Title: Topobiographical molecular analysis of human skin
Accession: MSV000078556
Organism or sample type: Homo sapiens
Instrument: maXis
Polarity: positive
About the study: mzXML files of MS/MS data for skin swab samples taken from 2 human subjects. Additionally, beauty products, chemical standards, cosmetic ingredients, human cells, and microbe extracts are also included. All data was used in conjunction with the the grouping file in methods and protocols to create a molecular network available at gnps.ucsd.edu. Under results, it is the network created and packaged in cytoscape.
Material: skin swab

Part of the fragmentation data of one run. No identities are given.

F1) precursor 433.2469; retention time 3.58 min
401.163=10  379.187=8  362.186=8  361.176=36  350.180=9  349.177=26  333.182=8  309.168=9  308.172=30  307.168=100  245.138=8  243.105=8  235.094=7  213.127=7  210.146=8  188.119=7  187.112=16  185.099=9  173.095=11  133.065=10  131.049=16  107.049=28

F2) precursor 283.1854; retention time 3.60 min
265.246=9  265.220=8  249.156=8  249.118=8  210.093=8  206.095=8  198.060=8  190.130=16  189.126=21  177.094=7  163.044=8  147.081=11  145.125=9  133.064=27  123.078=8  121.102=11  115.052=9  111.078=7  108.050=8  107.049=100  103.075=8  97.100=7

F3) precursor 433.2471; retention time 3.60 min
415.396=11  379.190=31  361.179=19  350.182=14  349.181=36  329.923=10  308.172=17  307.171=100  245.137=18  243.096=11  235.086=11  210.148=16  205.085=12  187.110=27  185.060=13  173.064=10  149.058=11  145.063=14  132.054=11  131.050=14  129.062=9  107.050=22

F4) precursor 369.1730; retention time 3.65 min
367.208=100  366.146=19  360.705=19  349.180=19  331.192=36  303.202=23  263.136=20  251.077=18  236.080=20  225.114=21  203.180=20  197.085=18  193.117=18  182.151=23  177.976=21  171.076=19  143.110=20  137.024=25  133.103=19  132.102=23  128.979=20  121.099=21

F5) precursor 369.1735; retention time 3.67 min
367.206=100  367.132=45  348.104=35  340.097=39  332.130=35  298.700=39  283.093=39  271.228=35  233.180=34  213.102=40  204.997=34  195.097=34  182.113=39  171.066=37  141.086=37  139.075=44  134.107=37  124.076=39  123.042=34  116.061=42  109.065=58  106.073=34

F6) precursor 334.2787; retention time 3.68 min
326.247=30  325.744=96  319.804=23  315.113=18  298.223=18  291.168=18  290.704=21  279.195=25  271.228=18  262.217=85  220.969=29  210.153=31  199.153=18  198.150=29  197.169=17  185.133=18  182.155=21  171.158=18  149.058=100  129.053=18  121.064=24  105.031=18

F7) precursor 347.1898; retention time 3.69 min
330.175=6  311.147=10  305.139=5  294.220=9  294.169=6  293.209=6  275.202=6  273.206=5  257.189=8  211.156=5  203.112=5  202.113=16  201.112=100  183.096=15  177.091=6  162.129=5  161.093=5  147.063=11  131.065=5  130.058=10  129.054=42  111.044=5

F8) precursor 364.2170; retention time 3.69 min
364.213=23  361.200=21  347.176=17  329.162=36  326.153=16  312.219=16  311.156=14  211.045=13  205.120=14  204.078=15  201.111=100  193.136=13  183.105=14  161.095=14  154.127=16  149.118=14  147.064=14  143.113=14  134.093=16  129.053=45  119.086=26  107.055=17

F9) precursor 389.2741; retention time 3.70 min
387.196=55  386.280=32  373.185=100  354.183=24  351.125=24  301.131=24  282.692=28  275.237=26  251.055=23  245.140=38  233.065=26  229.109=23  227.124=35  219.147=27  217.066=25  207.072=25  200.128=23  199.097=24  149.020=27  141.086=23  133.119=23  92.064=30

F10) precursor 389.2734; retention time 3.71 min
387.207=57  383.281=55  373.188=100  370.238=82  363.202=48  337.116=52  311.219=59  217.083=59  209.111=45  193.083=70  184.118=59  183.161=48  169.036=52  165.100=48  165.056=55  151.050=45  149.022=75  146.058=57  141.119=48  117.087=57  115.042=61  109.104=55

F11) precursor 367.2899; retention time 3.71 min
365.135=100  344.142=9  321.117=7  306.210=9  305.212=9  284.171=7  267.159=7  249.153=8  243.106=8  211.071=9  199.181=9  195.097=15  187.083=7  171.105=9  155.111=7  148.001=7  124.079=9  118.092=8  117.090=7  113.978=8  109.066=9  107.083=8

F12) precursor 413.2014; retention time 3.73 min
411.203=89  411.170=74  407.729=66  379.228=100  378.218=66  377.228=69  367.195=69  323.205=71  273.189=74  259.037=66  253.170=91  249.147=63  237.107=66  218.124=63  216.097=66  209.166=74  209.114=91  208.138=71  187.037=63  160.112=83  142.946=63  110.058=66

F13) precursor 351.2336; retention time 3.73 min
349.196=100  349.171=93  333.201=70  319.210=41  315.188=72  313.331=41  293.171=37  291.121=43  273.150=41  264.037=46  255.177=46  224.179=37  219.062=43  195.103=44  172.027=41  155.106=41  151.091=37  133.087=43  133.055=50  111.078=37  101.060=37  100.966=46

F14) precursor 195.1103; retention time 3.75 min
195.114=100  193.130=9  168.071=9  168.050=8  163.036=10  159.078=10  153.067=19  139.051=18  137.096=8  136.933=9  135.120=13  125.037=7  119.025=8  113.944=12  109.103=8  107.087=8  105.034=9

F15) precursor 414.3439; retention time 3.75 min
411.979=55  400.928=55  378.264=100  340.747=62  301.169=57  265.104=50  239.101=52  237.190=62  231.968=48  229.169=59  226.086=52  223.124=50  209.934=50  209.122=52  198.968=50  192.071=48  163.021=59  154.053=50  133.087=50  126.105=48  120.099=50  114.093=48

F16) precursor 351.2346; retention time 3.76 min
349.196=100  349.167=63  335.165=37  331.149=22  316.213=25  303.193=21  261.128=23  258.177=22  250.183=21  237.144=21  211.134=21  209.157=22  198.133=20  191.102=23  186.114=20  185.128=23  184.139=20  183.132=29  179.030=20  169.018=23  153.090=27  128.059=23

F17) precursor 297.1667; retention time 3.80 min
279.133=33  276.264=8  275.253=18  265.141=8  263.162=7  261.131=9  258.255=16  257.246=100  257.044=7  251.109=8  239.235=15  237.092=11  223.081=16  209.119=22  194.070=14  191.086=13  181.119=9  179.025=8  165.069=8  155.069=9  125.060=8  109.067=12

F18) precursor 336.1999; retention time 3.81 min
321.178=17  319.225=18  316.099=15  290.170=26  287.172=23  277.190=15  272.169=21  267.147=15  254.152=15  229.046=18  227.133=16  219.172=23  195.118=15  193.117=18  155.113=16  145.101=15  136.076=15  133.100=28  127.009=15  125.098=16  120.079=100  115.057=17

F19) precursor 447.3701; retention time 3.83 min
445.237=44  443.315=36  438.830=65  428.501=38  364.210=42  343.299=64  326.281=44  279.120=36  275.155=38  257.198=38  231.122=51  211.153=43  210.151=79  209.166=100  199.122=35  198.149=38  182.150=63  171.103=44  170.151=49  133.105=39  111.041=53  100.115=67

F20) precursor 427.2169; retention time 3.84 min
425.212=100  386.256=35  384.945=27  375.940=24  363.202=28  356.256=27  353.223=26  303.163=25  266.050=24  263.862=25  243.152=26  211.956=26  209.084=24  198.027=23  166.115=24  165.056=26  142.090=23  120.042=23  117.997=25  117.054=42  114.093=23  98.096=24

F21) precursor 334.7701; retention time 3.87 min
332.195=58  332.137=48  317.211=58  317.173=48  298.693=46  295.165=52  263.023=54  262.217=46  257.995=86  255.097=46  253.177=46  235.128=50  216.138=44  210.149=72  169.103=44  150.066=70  149.062=100  143.104=46  137.135=54  134.100=48  124.987=52  105.037=54

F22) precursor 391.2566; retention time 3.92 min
389.216=9  388.287=9  374.224=23  373.223=100  357.112=9  355.208=18  325.747=16  318.234=10  279.196=11  263.130=9  262.213=11  246.142=12  245.140=19  231.123=38  227.131=22  217.145=11  213.112=19  210.171=10  149.024=15  135.079=9  128.069=9  111.083=12

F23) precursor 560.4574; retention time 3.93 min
557.404=36  554.392=55  553.455=39  543.638=36  529.427=42  514.624=38  510.502=36  441.291=36  419.238=38  365.131=36  326.279=83  251.157=42  227.173=38  221.142=39  219.112=35  213.155=35  210.151=100  209.163=51  199.122=35  198.150=62  182.153=38  100.110=38

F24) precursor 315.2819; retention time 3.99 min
313.193=2  298.195=3  297.163=4  277.189=3  275.105=3  231.190=3  222.130=2  217.159=4  213.203=17  212.201=100  209.117=2  194.168=3  171.106=3  167.077=2  166.087=2  156.142=2  150.061=7  149.059=16  143.091=2  121.024=2  105.033=5  91.055=2

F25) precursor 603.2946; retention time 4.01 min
578.703=8  548.321=9  482.305=8  444.268=8  429.510=8  367.204=11  366.136=18  365.135=100  301.159=8  293.183=8  265.198=8  261.110=28  255.081=8  217.124=7  215.129=7  210.147=11  193.100=8  179.158=7  140.080=10  132.100=7  121.068=9  103.055=8

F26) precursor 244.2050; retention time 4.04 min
228.192=2  227.183=23  226.180=100  209.158=6  208.170=19  199.188=3  198.185=17  190.166=3  181.159=15  180.175=19  173.132=6  171.100=4  165.130=3  164.153=2  163.150=5  151.072=2  147.119=3  142.124=5  138.128=2  131.085=2  125.095=5  123.114=2

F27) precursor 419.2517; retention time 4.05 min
417.229=13  417.163=11  402.217=20  401.216=79  384.211=35  383.205=40  309.090=10  286.132=9  246.145=12  245.139=100  232.128=14  231.122=77  228.131=10  227.127=45  213.113=59  201.113=13  175.094=14  157.085=12  129.056=10  127.071=10  125.097=14  121.031=10

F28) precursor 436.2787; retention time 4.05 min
436.282=10  434.249=22  434.209=21  402.220=24  401.219=66  399.254=10  390.908=10  384.207=18  383.204=13  263.146=11  245.139=100  231.122=55  228.136=14  227.127=41  225.109=9  213.112=32  210.064=9  201.119=17  172.102=9  133.098=9  125.097=11  93.072=9

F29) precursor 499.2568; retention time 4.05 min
499.249=6  497.238=13  481.737=6  478.305=6  464.295=6  462.681=8  395.272=8  393.673=6  375.162=6  313.162=6  263.114=6  262.113=24  261.108=100  217.130=6  205.014=6  203.106=7  177.108=10  155.064=6  142.085=7  131.085=6  124.081=7  114.099=7

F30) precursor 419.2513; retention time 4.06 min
417.222=10  403.222=14  402.222=19  401.216=60  384.206=18  383.210=22  329.157=17  273.183=9  245.137=38  232.127=14  231.123=39  227.128=32  219.121=14  213.111=23  202.117=30  201.112=100  147.064=42  135.078=9  129.056=24  102.060=8  101.061=21  100.083=9

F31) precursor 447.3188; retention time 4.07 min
434.212=12  433.206=100  420.815=5  413.210=8  393.266=5  384.207=5  273.189=6  272.841=4  261.109=6  249.112=5  245.137=5  222.169=4  210.116=4  183.068=5  155.070=15  143.091=5  136.115=5  133.089=5  127.079=5  121.101=5  111.043=13  100.073=4

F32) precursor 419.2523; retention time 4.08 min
417.242=19  416.245=11  402.225=25  401.215=91  383.208=24  329.160=27  303.145=11  302.139=12  245.141=39  228.130=13  227.127=69  214.129=13  213.112=16  203.119=17  202.115=13  201.111=100  183.099=10  160.130=9  147.065=22  123.045=10  111.043=20  101.059=10

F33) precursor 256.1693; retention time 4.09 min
240.131=3  239.126=4  232.122=2  209.059=3  197.104=2  197.079=2  189.175=2  170.126=2  164.078=14  163.075=100  146.070=2  143.096=2  141.086=2  141.063=2  131.949=2  124.048=2  123.042=3  119.094=2  117.091=12  114.054=3  106.037=4  105.032=24

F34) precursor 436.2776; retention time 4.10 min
436.277=10  434.209=7  433.665=7  433.211=13  402.222=8  401.217=100  394.288=8  384.221=7  383.204=28  343.877=7  323.090=7  256.121=7  245.138=13  231.122=31  228.132=21  227.128=45  217.115=7  213.111=26  206.092=7  201.113=7  147.063=7  121.077=8

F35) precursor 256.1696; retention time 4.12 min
249.115=6  240.132=6  239.128=9  238.186=5  220.202=5  213.219=5  212.195=7  212.091=6  205.080=5  201.185=5  197.060=7  164.078=18  163.074=100  145.067=5  139.107=5  135.115=5  125.096=6  124.046=6  117.090=19  105.034=28  95.093=5

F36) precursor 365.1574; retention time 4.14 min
363.223=100  359.242=51  334.154=49  333.145=69  329.208=54  327.238=69  313.274=54  313.165=51  293.200=46  288.170=49  281.236=56  279.133=49  269.091=56  187.157=49  182.161=51

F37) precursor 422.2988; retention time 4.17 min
405.245=11  402.243=8  388.241=9  387.282=14  387.237=100  385.264=9  370.227=11  369.224=19  326.038=8  291.192=8  275.178=9  274.166=9  245.139=40  233.147=7  231.133=8  227.124=8  221.085=8  218.086=8  217.145=21  205.926=8  185.086=8  171.102=11

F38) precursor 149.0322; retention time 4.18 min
121.028=100  105.034=14

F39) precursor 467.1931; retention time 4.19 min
465.248=8  465.207=12  460.960=7  415.149=6  410.354=5  363.194=6  356.676=6  319.196=6  277.220=6  275.086=6  268.097=6  267.064=7  263.087=14  246.079=27  245.078=100  243.102=6  239.077=6  193.139=6  185.097=5  165.130=6  145.125=5  102.948=6

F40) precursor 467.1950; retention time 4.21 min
465.214=6  446.779=6  433.251=7  431.717=6  403.692=7  351.160=6  291.053=6  258.164=6  254.130=6  253.139=6  249.115=6  247.095=6  246.082=27  245.079=100  237.153=7  219.097=6  211.123=6  207.083=6  175.023=6  165.084=6  153.089=6  99.046=6

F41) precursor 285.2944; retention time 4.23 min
255.072=10  245.078=100  243.235=12  240.234=22  239.108=11  229.009=12  210.996=9  210.035=9  195.175=14  190.164=9  189.170=12  164.145=9  149.132=16  141.129=9  139.114=16  125.097=13  125.062=9  119.086=10  117.089=13  103.076=17  97.101=11  95.088=10

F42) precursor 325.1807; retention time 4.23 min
305.185=13  303.290=20  286.282=38  285.279=100  281.213=13  267.265=42  267.066=24  249.255=15  247.244=13  225.158=14  219.209=14  204.969=14  197.130=13  191.178=13  182.108=15  179.105=14  143.108=13  143.068=14  139.150=20  123.119=18  121.099=13  105.069=20

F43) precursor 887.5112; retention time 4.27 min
755.758=3  457.227=13  456.230=23  455.224=100  455.109=2  450.271=3  437.224=2  434.247=3  426.922=3  415.228=3  391.734=2  351.208=2  267.121=9  245.140=9  237.070=2  212.102=3  211.097=6  209.105=3  206.092=2  189.108=4  177.199=2  172.003=2

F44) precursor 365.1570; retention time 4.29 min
363.179=100  362.330=70  348.256=77  316.197=80  278.224=70  256.051=73  247.174=70  244.117=77  193.128=77  188.861=70  187.143=83  186.165=73  182.062=83  178.063=70  168.920=67  167.039=73  163.072=67  137.124=70  131.076=93  127.112=93  115.080=70  109.065=97

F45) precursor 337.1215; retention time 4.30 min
335.219=69  335.127=100  305.184=36  301.205=36  296.173=36  281.143=33  209.082=33  207.106=38  191.105=25  186.062=34  170.103=31  170.012=34  155.093=31  131.110=34  121.101=33  99.081=34

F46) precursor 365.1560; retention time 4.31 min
363.330=76  363.240=100  362.325=89  353.074=62  349.203=59  345.989=57  336.087=62  326.164=70  313.148=54  305.174=62  236.245=59  226.998=54  223.094=54  211.091=54  163.110=54  155.083=51  147.042=54  144.090=54  123.080=59  109.105=54  107.085=54  107.040=65

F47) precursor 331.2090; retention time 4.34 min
286.186=12  285.188=21  279.206=12  273.153=9  258.193=9  257.089=9  240.104=9  227.145=10  204.110=20  203.106=77  200.083=10  188.081=11  163.112=8  160.086=10  149.059=100  149.022=14  145.066=17  144.092=8  143.089=9  128.061=8  117.066=12  97.102=8

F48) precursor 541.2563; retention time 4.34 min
539.219=37  508.002=41  507.494=100  505.348=47  498.491=66  459.317=44  459.275=61  371.677=39  367.786=37  363.236=41  353.130=39  352.980=37  279.203=42  233.132=42  221.121=37  199.126=42  194.079=37  191.069=37  169.085=41  156.085=37  151.037=36  124.077=46

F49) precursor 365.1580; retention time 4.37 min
363.330=44  363.209=34  362.326=100  347.188=56  331.170=37  301.224=34  299.116=35  294.161=37  291.168=34  275.122=39  247.086=39  233.016=39  230.049=32  227.196=35  205.165=40  205.128=35  201.085=37  175.031=34  153.052=37  144.075=32  115.048=48  105.072=39

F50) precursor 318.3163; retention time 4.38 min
316.280=78  314.705=62  301.210=75  272.260=75  263.202=81  241.199=69  239.157=66  233.077=62  219.136=66  215.108=69  198.155=66  177.981=66  170.152=75  158.021=62  151.113=66  150.058=75  149.055=100  133.064=59  125.098=78  121.075=66  116.070=59  106.033=97

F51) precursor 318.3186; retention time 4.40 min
316.281=47  301.221=42  276.157=44  274.272=60  264.198=65  258.206=44  253.186=47  251.112=44  242.130=38  234.098=45  198.147=100  159.083=44  156.078=42  151.108=45  148.909=38  141.163=44  135.120=38  129.067=40  125.093=40  119.047=38  107.048=38  106.039=51

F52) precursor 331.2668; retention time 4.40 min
297.233=11  296.230=25  295.227=100  294.211=18  293.210=14  279.231=10  278.218=15  277.214=27  259.207=13  203.127=12  196.151=9  185.118=12  183.136=9  165.126=15  157.123=11  155.109=14  150.063=20  149.059=44  147.117=9  139.111=19  105.068=12  105.033=20

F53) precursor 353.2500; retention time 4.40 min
351.213=100  351.174=12  339.083=19  317.214=22  285.147=19  235.192=20  209.160=18  199.145=18  185.120=19  168.976=18  153.163=19  150.062=18  136.118=20  135.083=19  129.053=18  127.071=18  115.050=19

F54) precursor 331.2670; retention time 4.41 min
296.229=21  295.226=100  294.212=7  278.219=8  277.215=35  259.216=9  241.195=7  203.125=11  189.111=7  185.115=9  183.141=7  181.125=8  179.142=7  166.128=7  165.128=22  149.059=38  139.113=13  131.112=7  121.102=10  113.095=17  105.033=9  95.087=7

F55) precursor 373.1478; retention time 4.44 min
371.238=100  328.242=60  315.083=89  314.079=69  312.068=60  311.205=63  301.217=60  285.070=60  273.115=63  266.043=66  255.154=60  253.063=69  251.134=89  203.092=60  182.113=60  171.076=66  168.040=60  165.079=69  162.063=60  148.047=77  147.044=69  141.089=69

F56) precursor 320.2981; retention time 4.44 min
318.300=100  318.261=9  272.262=9  251.175=12  234.147=8  228.946=9  227.148=9  218.959=9  213.182=9  213.153=8  185.079=10  183.137=9  183.078=9  169.091=11  151.076=10  147.117=10  142.071=12  117.068=8

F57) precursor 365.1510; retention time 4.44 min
346.189=77  336.156=92  305.195=73  303.159=88  287.347=85  273.216=88  266.186=81  250.108=85  230.191=73  225.127=73  214.114=73  199.083=77  183.097=73  160.120=88  159.118=81  157.068=100  144.957=77  144.090=73  143.089=81  130.074=96  127.080=92  109.065=73

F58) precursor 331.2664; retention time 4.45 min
296.231=33  295.227=100  293.211=8  278.219=12  277.216=54  259.203=13  211.134=14  204.136=8  195.134=8  185.117=26  179.143=12  167.106=8  161.129=10  155.108=9  150.064=16  149.060=83  139.110=13  131.087=9  121.100=9  113.095=9  105.032=10  99.080=11

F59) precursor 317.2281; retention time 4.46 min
299.191=66  281.210=52  271.202=70  261.192=46  257.155=60  253.194=88  228.186=46  227.184=46  215.143=44  201.127=44  200.046=46  197.132=56  195.114=54  187.073=54  183.110=44  175.102=46  167.039=48  155.029=50  149.060=100  119.019=46  116.106=44  105.034=94

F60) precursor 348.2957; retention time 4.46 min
338.735=10  331.134=10  327.728=11  322.212=9  313.238=14  296.230=12  295.226=100  293.207=17  278.209=10  277.216=17  259.208=9  211.131=12  189.110=9  185.121=17  181.050=9  171.105=9  154.114=9  151.111=9  147.120=11  145.101=9  139.110=9  114.099=9

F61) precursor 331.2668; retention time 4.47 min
313.235=17  296.227=33  295.227=100  293.212=8  278.221=13  277.215=56  259.205=12  211.135=12  203.125=9  185.118=16  169.123=9  165.128=8  161.129=7  155.105=13  150.062=8  149.095=8  149.060=55  141.127=11  139.111=12  113.096=29  109.100=7  105.071=10

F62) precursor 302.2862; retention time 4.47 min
285.265=9  284.258=12  284.215=8  284.125=8  267.252=16  266.249=100  264.231=8  259.258=11  259.127=8  251.163=8  246.221=7  236.232=9  222.187=15  200.204=7  189.088=7  183.174=8  165.163=7  153.092=7  143.075=8  125.096=7  123.072=14  94.068=7

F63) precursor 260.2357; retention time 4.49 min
258.249=56  258.155=49  242.981=69  240.232=49  235.143=62  226.128=56  225.106=51  212.115=54  211.071=51  207.081=90  199.167=51  180.077=72  165.158=49  152.154=56  136.080=54  119.045=74  116.988=54  106.087=100
